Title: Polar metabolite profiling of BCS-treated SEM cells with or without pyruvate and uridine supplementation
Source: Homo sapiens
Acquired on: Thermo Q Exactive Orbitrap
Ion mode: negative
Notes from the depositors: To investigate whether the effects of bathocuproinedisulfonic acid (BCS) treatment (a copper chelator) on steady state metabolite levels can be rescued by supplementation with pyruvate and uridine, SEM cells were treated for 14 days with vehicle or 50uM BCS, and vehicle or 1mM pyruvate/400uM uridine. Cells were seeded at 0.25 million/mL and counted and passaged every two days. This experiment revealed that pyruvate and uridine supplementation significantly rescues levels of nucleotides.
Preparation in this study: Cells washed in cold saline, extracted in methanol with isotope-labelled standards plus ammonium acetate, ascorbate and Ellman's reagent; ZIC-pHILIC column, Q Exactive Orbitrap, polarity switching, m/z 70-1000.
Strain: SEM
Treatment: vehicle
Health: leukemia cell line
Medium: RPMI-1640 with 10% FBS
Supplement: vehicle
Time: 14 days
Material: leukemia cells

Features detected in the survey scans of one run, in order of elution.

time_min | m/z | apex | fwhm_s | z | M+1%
17.90 | 653.797 | 3.8e5 | 22 | - | -
17.90 | 162.953 | 3.5e5 | 10 | - | -
17.90 | 288.887 | 2.6e5 | 15 | - | -
17.90 | 343.897 | 2.5e5 | 25 | - | -
17.90 | 394.852 | 1.8e5 | 13 | - | -
17.90 | 229.023 | 1.8e5 | 28 | - | -
17.90 | 123.003 | 1.3e5 | 28 | - | -
17.90 | 365.993 | 1.2e5 | 7 | - | -
17.90 | 96.977 | 9.9e4 | 327 | - | -
17.90 | 402.372 | 9.2e4 | 4 | - | -
17.90 | 116.962 | 9.1e4 | 9 | - | -
17.90 | 82.086 | 8.6e4 | 6 | - | -
17.90 | 434.855 | 6.0e4 | 6 | - | -
17.92 | 401.081 | 6.3e4 | 7 | - | -
17.93 | 190.955 | 9.3e5 | 29 | - | -
17.93 | 666.281 | 7.7e5 | 19 | - | -
17.93 | 931.194 | 2.7e5 | 13 | - | -
17.93 | 706.783 | 2.3e5 | 22 | - | -
17.93 | 182.923 | 2.3e5 | 25 | - | -
17.93 | 825.396 | 1.8e5 | 9 | - | -
17.93 | 73.978 | 1.7e5 | 6 | - | -
17.93 | 641.778 | 1.4e5 | 13 | - | -
17.93 | 694.761 | 1.2e5 | 10 | - | -
17.93 | 661.774 | 1.2e5 | 3 | - | -
17.93 | 230.947 | 1.2e5 | 10 | - | -
17.93 | 74.962 | 1.0e5 | 13 | - | -
17.93 | 314.918 | 9.9e4 | 10 | - | -
17.93 | 614.305 | 9.4e4 | 6 | - | -
17.93 | 293.919 | 9.3e4 | 3 | - | -
17.93 | 72.534 | 9.0e4 | 7 | - | -
17.93 | 115.002 | 8.9e4 | 10 | - | -
17.93 | 350.929 | 7.1e4 | 4 | - | -
17.95 | 296.919 | 1.0e6 | 26 | - | -
17.95 | 82.975 | 1.0e6 | 28 | - | -
17.95 | 348.888 | 9.1e5 | 24 | - | -
17.95 | 442.864 | 8.2e5 | 22 | - | -
17.95 | 719.265 | 7.9e5 | 20 | - | -
17.95 | 246.898 | 6.8e5 | 28 | - | -
17.95 | 686.280 | 6.5e5 | 19 | - | -
17.95 | 402.884 | 6.3e5 | 26 | - | -
17.95 | 190.943 | 5.6e5 | 32 | - | -
17.95 | 277.924 | 5.5e5 | 26 | - | -
17.95 | 898.209 | 4.5e5 | 19 | - | -
17.95 | 111.008 | 3.7e5 | 20 | - | -
17.95 | 878.716 | 3.2e5 | 19 | - | -
17.95 | 944.026 | 2.9e5 | 25 | - | -
17.95 | 182.989 | 2.7e5 | 34 | - | -
17.95 | 176.975 | 2.5e5 | 29 | - | -
17.95 | 82.973 | 2.2e5 | 25 | - | -
17.95 | 454.351 | 2.1e5 | 18 | - | -
17.95 | 140.933 | 1.8e5 | 26 | - | -
17.95 | 138.999 | 1.7e5 | 15 | - | -
17.95 | 168.961 | 1.6e5 | 7 | - | -
17.95 | 237.932 | 1.5e5 | 28 | - | -
17.95 | 388.887 | 1.5e5 | 12 | - | -
17.95 | 282.940 | 1.3e5 | 9 | - | -
17.95 | 84.991 | 1.3e5 | 18 | - | -
17.95 | 100.001 | 1.3e5 | 18 | - | -
17.95 | 564.791 | 1.1e5 | 8 | - | -
17.95 | 83.726 | 1.0e5 | 23 | - | -
17.95 | 684.111 | 7.4e4 | 7 | - | -
17.97 | 368.884 | 8.8e5 | 22 | 2 | 22
17.97 | 633.797 | 4.2e5 | 18 | - | -
17.97 | 400.657 | 1.0e5 | 12 | - | -
17.98 | 758.758 | 1.4e6 | 23 | 1 | 30
17.98 | 202.952 | 1.4e6 | 29 | - | -
17.98 | 441.863 | 1.2e6 | 25 | - | -
17.98 | 189.943 | 1.1e6 | 31 | - | -
17.98 | 767.417 | 6.7e5 | 18 | - | -
17.98 | 825.230 | 5.7e5 | 19 | - | -
17.98 | 560.316 | 5.7e5 | 20 | - | -
17.98 | 269.927 | 3.6e5 | 28 | - | -
17.98 | 99.006 | 3.4e5 | 26 | - | -
17.98 | 150.962 | 3.4e5 | 34 | - | -
17.98 | 408.883 | 3.4e5 | 22 | - | -
17.98 | 845.730 | 2.6e5 | 22 | - | -
17.98 | 951.192 | 2.4e5 | 12 | - | -
17.98 | 720.768 | 2.0e5 | 13 | - | -
17.98 | 163.994 | 1.8e5 | 18 | - | -
17.98 | 91.638 | 1.7e5 | 20 | - | -
17.98 | 527.330 | 1.4e5 | 20 | 2 | 75
17.98 | 136.983 | 1.4e5 | 25 | - | -
17.98 | 82.087 | 1.4e5 | 9 | - | -
17.98 | 188.870 | 1.1e5 | 12 | - | -
17.98 | 378.886 | 1.1e5 | 6 | - | -
17.98 | 661.450 | 9.8e4 | 7 | - | -
17.98 | 540.820 | 9.3e4 | 16 | - | -
17.98 | 335.397 | 8.7e4 | 4 | - | -
17.98 | 460.825 | 8.5e4 | 20 | - | -
17.99 | 683.443 | 4.6e5 | 17 | - | -
17.99 | 468.855 | 4.5e5 | 25 | - | -
17.99 | 696.773 | 3.6e5 | 15 | - | -
17.99 | 228.908 | 1.6e5 | 26 | - | -
17.99 | 228.913 | 1.6e5 | 15 | - | -
17.99 | 440.797 | 1.2e5 | 25 | - | -
17.99 | 349.389 | 1.2e5 | 12 | - | -
17.99 | 667.285 | 1.2e5 | 16 | - | -
17.99 | 654.301 | 9.4e4 | 10 | - | -
17.99 | 478.857 | 9.3e4 | 31 | - | -
17.99 | 440.809 | 8.6e4 | 7 | - | -
